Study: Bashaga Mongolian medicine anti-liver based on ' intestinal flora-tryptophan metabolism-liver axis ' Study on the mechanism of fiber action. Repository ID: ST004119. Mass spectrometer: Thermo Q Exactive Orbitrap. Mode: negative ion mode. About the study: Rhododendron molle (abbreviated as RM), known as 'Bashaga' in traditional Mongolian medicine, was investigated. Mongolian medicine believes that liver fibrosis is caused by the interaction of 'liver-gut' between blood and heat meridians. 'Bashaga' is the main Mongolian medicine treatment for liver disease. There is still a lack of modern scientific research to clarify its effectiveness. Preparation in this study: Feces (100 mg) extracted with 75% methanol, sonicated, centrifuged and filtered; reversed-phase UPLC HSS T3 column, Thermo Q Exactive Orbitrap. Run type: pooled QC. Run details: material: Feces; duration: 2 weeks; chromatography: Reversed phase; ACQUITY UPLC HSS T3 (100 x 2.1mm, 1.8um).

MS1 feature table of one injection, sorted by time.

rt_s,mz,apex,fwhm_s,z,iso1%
527,459.348,9.6e4,9,-,-
527,249.149,7.9e4,11,-,-
527,148.918,7.2e4,48,-,-
527,494.106,6.0e4,28,-,-
527,499.310,5.3e4,17,-,-
529,479.338,2.5e5,11,1,31
529,250.145,1.9e5,9,-,-
529,387.291,8.5e4,9,-,-
529,209.833,6.2e4,52,-,-
529,449.327,5.1e4,13,-,-
529,501.320,3.5e4,41,-,-
529,239.903,3.4e4,28,-,-
531,461.328,1.6e5,11,-,-
531,553.316,9.3e4,15,-,-
533,434.153,4.2e5,11,1,19
533,415.179,3.8e5,6,-,-
533,435.234,3.7e5,15,-,-
533,440.187,3.4e5,15,-,-
533,234.820,3.3e5,54,-,-
533,580.334,3.2e5,11,1,27
533,398.176,2.9e5,11,-,-
533,451.180,2.8e5,9,-,-
533,451.328,2.6e5,6,-,-
533,442.166,2.5e5,13,-,-
533,205.839,2.4e5,11,-,-
533,354.188,2.1e5,11,1,16
533,561.281,2.1e5,24,1,22
533,491.338,2.0e5,13,-,-
533,207.836,1.9e5,15,-,-
533,445.332,1.8e5,15,-,-
533,753.369,1.5e5,6,-,-
533,449.185,1.5e5,8,-,-
533,416.173,1.5e5,13,-,-
533,403.179,1.3e5,6,-,-
533,179.841,1.1e5,11,-,-
533,428.118,1.0e5,15,-,-
533,177.844,9.5e4,17,-,-
533,464.180,9.3e4,15,-,-
533,465.305,8.3e4,15,-,-
533,461.172,8.2e4,11,-,-
533,507.234,7.9e4,13,-,-
533,513.289,7.4e4,9,-,-
533,609.472,3.4e4,17,-,-
536,543.278,5.2e5,6,-,-
536,447.190,5.1e5,11,-,-
536,545.114,4.4e5,11,1,26
536,467.172,4.0e5,11,1,25
536,135.970,4.0e5,13,-,-
536,481.170,3.9e5,8,1,26
536,112.984,3.7e5,58,-,-
536,444.181,3.1e5,11,-,-
536,471.348,2.7e5,8,1,22
536,499.110,2.6e5,11,1,46
536,118.926,2.2e5,36,-,-
536,433.296,1.9e5,11,1,28
536,428.187,1.9e5,8,-,-
536,451.143,1.9e5,11,-,-
536,443.317,1.5e5,11,-,-
536,194.905,1.4e5,11,-,-
536,507.369,1.4e5,37,-,-
536,562.105,1.2e5,13,-,-
536,457.296,9.5e4,11,-,-
536,235.820,8.5e4,34,-,-
536,578.271,7.7e4,24,-,-
536,176.842,7.1e4,19,-,-
536,453.140,6.9e4,11,-,-
536,157.862,6.6e4,28,-,-
536,119.899,6.4e4,17,-,-
536,557.315,6.1e4,13,-,-
536,515.177,6.1e4,8,-,-
536,226.830,6.0e4,15,-,-
536,145.930,5.1e4,26,-,-
536,163.846,5.0e4,21,-,-
536,523.309,4.8e4,26,-,-
538,118.898,4.2e5,11,-,-
538,218.876,3.9e5,11,-,-
538,114.933,3.7e5,54,-,-
538,608.188,3.5e5,6,1,34
538,153.868,3.4e5,39,-,-
538,155.865,2.5e5,17,-,-
538,120.895,2.1e5,11,-,-
538,412.343,2.1e5,8,-,-
538,595.237,1.9e5,9,-,-
538,152.886,1.9e5,11,-,-
538,136.862,1.7e5,11,-,-
538,220.873,1.4e5,8,-,-
538,138.889,1.4e5,15,-,-
538,182.919,1.4e5,11,-,-
538,593.218,1.4e5,32,1,30
538,169.833,1.3e5,8,-,-
538,633.211,1.1e5,15,-,-
538,631.214,1.1e5,9,-,-
538,167.836,1.0e5,11,-,-
538,213.883,9.0e4,22,-,-
538,148.969,8.2e4,13,-,-
538,571.289,7.7e4,13,-,-
538,572.212,7.6e4,6,-,-
538,567.097,7.5e4,15,-,-
538,597.235,7.4e4,9,-,-
538,218.824,6.9e4,17,-,-
